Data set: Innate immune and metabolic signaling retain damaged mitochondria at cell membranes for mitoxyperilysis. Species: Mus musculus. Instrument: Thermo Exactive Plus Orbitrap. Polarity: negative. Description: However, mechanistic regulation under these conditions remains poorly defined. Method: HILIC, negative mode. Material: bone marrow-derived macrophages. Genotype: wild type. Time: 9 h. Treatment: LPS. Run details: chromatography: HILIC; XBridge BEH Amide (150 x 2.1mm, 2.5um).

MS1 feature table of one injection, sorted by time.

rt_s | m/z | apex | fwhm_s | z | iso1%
1679 | 238.9811 | 4.4e4 | 97 | - | -
1679 | 170.9786 | 4.2e4 | 107 | - | -
1681 | 343.0372 | 2.1e5 | 65 | - | -
1681 | 129.0194 | 1.4e5 | 10 | - | -
1681 | 172.9942 | 7.6e4 | 92 | 1 | 15
1681 | 96.9601 | 7.6e4 | 10 | - | -
1681 | 215.0048 | 7.0e4 | 82 | - | -
1681 | 381.0013 | 5.3e4 | 72 | - | -
1684 | 237.9927 | 1.3e5 | 105 | - | -
1684 | 174.0020 | 8.8e4 | 100 | - | -
1684 | 157.0357 | 7.2e4 | 85 | 1 | 11
1686 | 187.0099 | 2.8e5 | 90 | 1 | 12
1686 | 156.9993 | 2.7e5 | 90 | - | -
1689 | 178.9783 | 1.1e5 | 100 | - | -
1689 | 344.0380 | 5.2e4 | 65 | 1 | 16
1739 | 202.0286 | 2.8e5 | 75 | - | -
1766 | 359.0147 | 1.6e5 | 120 | 1 | 12
1776 | 394.9815 | 4.3e4 | 132 | - | -
1786 | 192.9586 | 2.1e5 | 212 | 1 | 5
1799 | 374.9923 | 2.5e5 | 154 | 1 | 12
1799 | 299.0059 | 7.2e4 | 299 | - | -
1801 | 174.9926 | 4.8e5 | 252 | 1 | 3
1801 | 189.9796 | 1.2e5 | 199 | - | -
1809 | 220.9958 | 1.8e5 | 217 | - | -
1811 | 78.9588 | 9.4e4 | 187 | - | -
1814 | 248.9926 | 4.9e4 | 212 | - | -
1819 | 202.9875 | 2.3e5 | 219 | - | -
1819 | 194.9556 | 6.1e4 | 192 | - | -
1821 | 232.9977 | 2.4e5 | 212 | 1 | 4
1821 | 390.9646 | 6.6e4 | 314 | 1 | 12
1883 | 60.0167 | 9.0e5 | 17 | - | -
1883 | 61.0176 | 5.5e5 | 15 | 1 | 2
1945 | 76.0118 | 1.8e5 | 556 | - | -
2025 | 96.0091 | 2.2e5 | 303 | - | -
2025 | 76.0118 | 2.0e5 | 524 | - | -
2038 | 115.0037 | 4.7e4 | 65 | - | -
2043 | 188.9492 | 7.3e4 | 754 | - | -
2043 | 233.9757 | 4.0e4 | 500 | - | -
2045 | 249.9780 | 2.4e5 | 819 | - | -
2045 | 189.9570 | 5.3e4 | 819 | - | -
